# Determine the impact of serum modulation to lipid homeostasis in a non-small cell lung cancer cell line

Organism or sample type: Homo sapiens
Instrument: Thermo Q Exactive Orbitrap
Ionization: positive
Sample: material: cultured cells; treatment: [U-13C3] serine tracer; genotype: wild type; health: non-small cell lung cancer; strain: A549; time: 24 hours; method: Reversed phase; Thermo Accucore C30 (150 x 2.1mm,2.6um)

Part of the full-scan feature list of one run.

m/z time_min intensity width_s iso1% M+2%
311.258 19.96 3.7e5 8 22 -
651.532 19.96 2.0e5 6 54 -
621.545 19.96 1.9e5 5 - -
733.594 19.97 5.4e5 6 64 19
849.657 19.97 3.2e5 19 - -
755.577 19.97 1.2e5 9 - -
667.527 19.98 3.7e5 6 42 -
591.570 19.98 8.4e4 5 - -
1244.145 19.99 2.7e5 5 72 28
672.699 19.99 1.9e5 5 48 -
966.263 19.99 1.4e5 5 61 54
1218.130 19.99 1.2e5 3 68 -
334.186 19.99 8.9e4 12 - -
829.679 20.00 6.6e5 9 53 22
848.653 20.00 5.5e5 17 - -
626.635 20.00 5.0e5 6 - -
801.684 20.00 3.8e5 9 57 75
847.291 20.00 2.4e5 6 70 40
714.603 20.00 2.3e5 6 40 -
918.693 20.00 2.1e5 24 - -
733.556 20.00 2.1e5 26 - -
591.620 20.00 1.8e5 5 - -
648.616 20.00 1.7e5 5 - -
740.620 20.00 1.2e5 3 - -
512.379 20.00 9.4e4 10 - -
777.646 20.01 4.8e5 12 - -
608.624 20.01 2.2e5 5 - -
271.312 20.01 9.4e4 2 - -
397.237 20.02 8.3e4 31 - -
572.306 20.02 8.1e4 5 - -
846.292 20.03 2.8e5 7 - -
792.671 20.03 1.8e5 5 51 83
916.676 20.03 1.5e5 10 53 -
903.655 20.03 1.2e5 12 85 -
760.462 20.03 8.4e4 3 - -
851.251 20.03 8.4e4 7 - -
880.678 20.03 8.3e4 5 - -
832.663 20.03 3.1e5 6 63 94
895.632 20.03 1.2e5 13 - -
821.734 20.03 1.2e5 10 - -
787.639 20.03 9.7e4 6 - -
614.179 20.03 8.3e4 3 - -
844.722 20.04 4.8e5 9 54 16
553.520 20.04 3.4e5 12 44 -
570.545 20.04 2.6e5 13 - -
854.663 20.04 1.7e5 18 - -
837.172 20.04 1.3e5 3 - -
836.166 20.04 1.1e5 4 - -
621.600 20.04 1.1e5 4 - -
596.560 20.04 1.1e5 8 - -
460.275 20.04 9.3e4 6 - -
575.501 20.05 2.1e5 14 - -
758.606 20.05 1.1e5 9 - -
778.229 20.05 1.0e5 20 - -
893.626 20.06 2.1e5 12 71 -
557.408 20.06 9.9e4 4 - -
778.650 20.06 8.2e4 8 - -
824.652 20.07 6.6e5 27 45 -
664.590 20.07 5.5e5 6 51 -
579.582 20.07 3.9e5 8 39 -
709.651 20.07 2.2e5 6 - -
332.320 20.07 1.4e5 4 - -
920.645 20.07 1.0e5 8 - -
579.535 20.07 1.0e5 6 - -
602.587 20.07 9.7e4 5 - -
694.327 20.07 8.2e4 17 - -
702.547 20.08 2.1e5 6 62 -
563.534 20.08 1.3e5 64 - -
394.336 20.08 1.2e5 3 - -
712.609 20.08 1.2e5 38 - -
669.542 20.08 1.1e5 5 - -
763.217 20.08 9.0e4 8 - -
783.569 20.08 9.0e4 9 - -
530.312 20.08 8.2e4 5 - -
588.317 20.09 9.6e4 20 - -
826.676 20.10 5.3e5 6 61 29
475.414 20.10 2.6e5 7 - -
1336.411 20.10 1.9e5 5 109 107
853.643 20.10 1.3e5 12 - -
680.612 20.10 1.3e5 5 - -
322.185 20.10 1.0e5 283 - -
318.191 20.10 9.8e4 129 - -
424.363 20.10 9.0e4 31 - -
576.534 20.11 2.4e5 6 - -
506.512 20.11 1.8e5 27 - -
499.367 20.11 8.9e4 6 - -
852.674 20.11 8.7e4 12 - -
403.232 20.11 8.1e4 38 - -
600.556 20.12 3.8e5 7 37 -
851.638 20.12 2.4e5 12 - -
553.459 20.12 1.1e5 6 - -
919.697 20.12 1.1e5 26 - -
419.352 20.12 1.1e5 5 - -
369.428 20.12 9.6e4 7 - -
332.331 20.12 9.3e4 8 - -
594.581 20.12 9.0e4 8 - -
646.613 20.13 6.6e5 6 46 -
774.604 20.13 5.6e5 6 - -
800.617 20.13 3.6e5 12 57 -
628.602 20.13 2.8e5 5 38 -
